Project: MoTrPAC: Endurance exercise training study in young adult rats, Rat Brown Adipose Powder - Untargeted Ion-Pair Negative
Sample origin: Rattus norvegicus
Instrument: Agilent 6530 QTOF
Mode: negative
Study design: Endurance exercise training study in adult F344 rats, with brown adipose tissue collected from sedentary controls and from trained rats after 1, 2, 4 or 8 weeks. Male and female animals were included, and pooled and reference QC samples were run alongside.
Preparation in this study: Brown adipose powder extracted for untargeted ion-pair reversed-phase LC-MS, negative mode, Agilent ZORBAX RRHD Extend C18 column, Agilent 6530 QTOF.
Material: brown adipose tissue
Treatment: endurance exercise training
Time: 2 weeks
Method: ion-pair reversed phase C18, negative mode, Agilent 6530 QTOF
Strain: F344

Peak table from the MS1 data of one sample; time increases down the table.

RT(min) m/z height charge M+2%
8.11 214.181 3.8e3 - -
8.13 217.003 6.3e3 - -
8.13 299.006 3.9e3 - -
8.13 383.984 2.4e3 - -
8.13 234.976 2.1e3 - -
8.18 381.009 3.0e3 - -
8.20 336.015 2.2e3 - -
8.23 219.978 4.5e3 - -
8.25 161.914 3.7e3 - -
8.25 306.051 2.2e3 - -
8.26 243.900 2.1e3 - -
8.28 301.980 2.4e3 - -
8.30 463.011 2.7e3 - -
8.31 141.017 3.8e3 - -
8.35 134.047 3.0e3 - -
8.36 434.071 4.3e3 1 -
8.36 356.104 2.3e3 - -
8.40 358.199 2.5e3 - -
8.41 143.991 3.2e3 - -
8.41 222.952 2.7e3 - -
8.43 1051.948 1.0e4 1 -
8.43 225.927 4.1e3 - -
8.43 1037.929 3.3e3 - -
8.43 955.971 2.8e3 - -
8.45 335.065 1.1e4 - -
8.45 116.929 2.9e3 - -
8.45 420.043 2.3e3 - -
8.46 321.049 2.9e3 - -
8.50 682.128 5.3e3 - -
8.50 680.113 3.1e3 - -
8.50 1029.189 2.6e3 - -
8.50 360.073 2.5e3 - -
8.51 794.060 8.0e3 - -
8.51 513.036 7.1e3 1 -
8.51 510.061 6.6e3 - -
8.51 461.997 5.4e3 - -
8.51 1163.104 4.6e3 - -
8.51 670.093 3.5e3 - -
8.51 453.016 2.7e3 - -
8.51 1027.176 2.6e3 - -
8.51 668.111 2.4e3 1 -
8.51 463.994 2.2e3 - -
8.51 812.036 2.0e3 - -
8.53 504.045 8.6e3 1 -
8.53 791.087 6.6e3 1 -
8.53 1096.101 5.2e3 1 54
8.53 1073.156 4.5e3 2 -
8.53 507.020 4.3e3 1 -
8.53 707.136 4.0e3 - -
8.53 1070.651 3.7e3 - -
8.53 430.063 2.7e3 - -
8.53 896.617 2.6e3 2 -
8.53 1081.641 2.6e3 - -
8.53 628.091 2.5e3 1 -
8.53 1054.198 2.3e3 - -
8.53 61.855 2.2e3 - -
8.53 1077.185 2.0e3 - -
8.55 1055.201 1.0e4 - -
8.55 361.075 9.7e3 - -
8.55 1062.666 8.2e3 - -
8.55 737.083 4.3e3 1 -
8.55 1059.157 4.2e3 2 -
8.55 1081.138 4.2e3 1 -
8.55 59.959 3.9e3 - -
8.55 888.633 3.6e3 2 -
8.55 60.117 3.2e3 - -
8.55 63.454 3.0e3 - -
8.55 666.110 2.8e3 - -
8.55 59.880 2.8e3 - -
8.55 61.696 2.6e3 - -
8.55 61.063 2.5e3 - -
8.55 61.617 2.4e3 - -
8.55 59.802 2.4e3 - -
8.55 61.115 2.3e3 - -
8.55 62.281 2.1e3 - -
8.55 61.777 2.1e3 - -
8.55 62.226 2.0e3 - -
8.56 793.044 7.8e3 - -
8.56 368.038 7.4e3 1 -
8.56 300.107 6.8e3 - -
8.56 78.960 5.6e3 - -
8.56 211.002 4.7e3 - -
8.56 443.986 3.9e3 1 -
8.56 731.078 3.8e3 1 -
8.56 459.196 3.5e3 - -
8.56 672.126 3.5e3 - -
8.56 1140.107 3.4e3 1 43
8.56 899.625 2.9e3 2 -
8.56 885.625 2.9e3 2 -
8.56 316.074 2.6e3 - -
8.56 663.135 2.5e3 - -
8.56 146.084 2.4e3 - -
8.56 1162.089 2.2e3 - -
8.56 466.012 2.1e3 - -
8.56 956.192 2.1e3 - -
8.56 63.293 2.0e3 - -
8.58 429.062 8.7e3 - -
8.58 325.108 7.5e3 - -
8.58 813.074 5.0e3 1 21
8.58 526.028 3.6e3 - -
8.58 1100.115 3.6e3 1 27
8.58 96.970 3.0e3 - -
8.58 815.027 2.8e3 - -
8.58 1160.140 2.7e3 1 -
8.58 274.024 2.2e3 - -
8.58 1164.105 2.2e3 - -
8.60 1169.122 4.8e3 1 -
8.60 801.081 4.7e3 - -
8.60 722.194 3.8e3 1 -
8.61 516.011 9.3e3 1 -
8.61 438.126 5.2e3 - -
8.61 509.995 4.4e3 - -
8.61 450.041 4.1e3 - -
8.61 816.044 3.0e3 1 -
8.61 529.004 2.5e3 - -
8.61 795.064 2.4e3 - -
8.63 885.055 5.1e3 1 15
8.63 1011.311 3.5e3 1 -
8.63 879.040 2.7e3 - -
8.63 532.043 2.5e3 - -
8.65 410.044 6.8e3 - -
8.65 656.176 6.7e3 1 -
8.65 546.064 4.5e3 1 -
8.65 411.039 2.6e3 - -
8.66 394.090 4.6e3 - -
8.66 130.944 3.6e3 - -
8.66 594.973 2.7e3 - -
8.68 219.978 3.4e3 - -
8.68 855.225 2.9e3 1 -
8.70 600.989 3.6e3 - -
8.70 685.966 2.8e3 - -
8.70 115.921 2.1e3 - -
8.71 217.003 5.4e3 - -
8.71 381.009 2.6e3 - -
8.73 161.914 5.4e3 - -
8.75 141.017 3.3e3 - -
8.75 124.984 2.6e3 - -
8.76 869.214 5.8e3 1 -
8.79 59.014 3.2e3 - -
8.81 143.992 2.9e3 - -
8.81 280.159 2.9e3 - -
8.81 222.952 2.4e3 - -
8.86 225.927 4.3e3 - -
8.86 390.135 3.8e3 1 -
8.98 326.193 2.4e3 - -
8.99 328.045 8.5e3 1 -
8.99 582.191 3.0e3 - -
8.99 413.023 2.8e3 - -
9.03 980.190 5.4e3 1 26
9.03 940.198 5.2e3 1 -
9.03 734.068 3.6e3 - -
9.03 1002.169 2.5e3 1 -
9.04 844.358 2.9e3 - -
9.06 731.101 2.3e3 - -
9.06 306.076 2.1e3 - -
9.08 667.064 6.4e3 1 43
9.08 740.087 2.9e3 - -
9.08 305.069 2.2e3 - -
9.09 671.076 3.2e3 - -
9.09 773.198 2.1e3 - -
9.13 1166.276 5.3e3 1 -
9.13 395.088 5.2e3 1 -
9.13 576.106 5.0e3 - -
9.13 1188.255 4.6e3 1 -
9.13 657.109 3.2e3 - -
9.13 756.055 2.0e3 - -
9.13 1007.241 2.0e3 - -
9.14 485.101 7.4e3 - -
9.14 625.160 2.4e3 - -
9.16 117.019 7.1e3 - -
9.18 887.100 7.0e3 - -
9.18 1043.694 4.4e3 2 -
9.18 1149.213 3.9e3 2 -
9.18 338.067 3.0e3 - -
9.18 938.178 2.6e3 2 -
9.18 979.162 2.3e3 - -
9.21 1045.169 6.8e3 1 -
9.21 120.981 4.9e3 - -
9.21 1045.669 4.0e3 - -
9.21 308.004 3.3e3 - -
9.21 387.972 2.8e3 - -
9.21 1172.185 2.4e3 - -
9.23 1194.862 9.9e3 3 -
9.23 1150.687 6.9e3 1 -
9.23 341.085 6.8e3 - -
9.23 1124.851 5.4e3 - -
9.23 519.041 5.4e3 1 -
9.23 1057.178 5.2e3 - -
9.23 939.649 5.0e3 - -
9.23 1185.239 4.4e3 1 -
9.23 988.636 2.4e3 - -
9.23 200.947 2.3e3 - -
9.23 1178.663 2.2e3 1 -
9.23 77.038 2.2e3 - -
9.24 923.101 7.1e3 1 -
9.24 1124.517 6.9e3 1 -
9.24 1151.184 4.3e3 - -
9.24 1125.184 3.3e3 - -
9.24 974.205 3.0e3 - -
9.24 883.115 2.8e3 - -
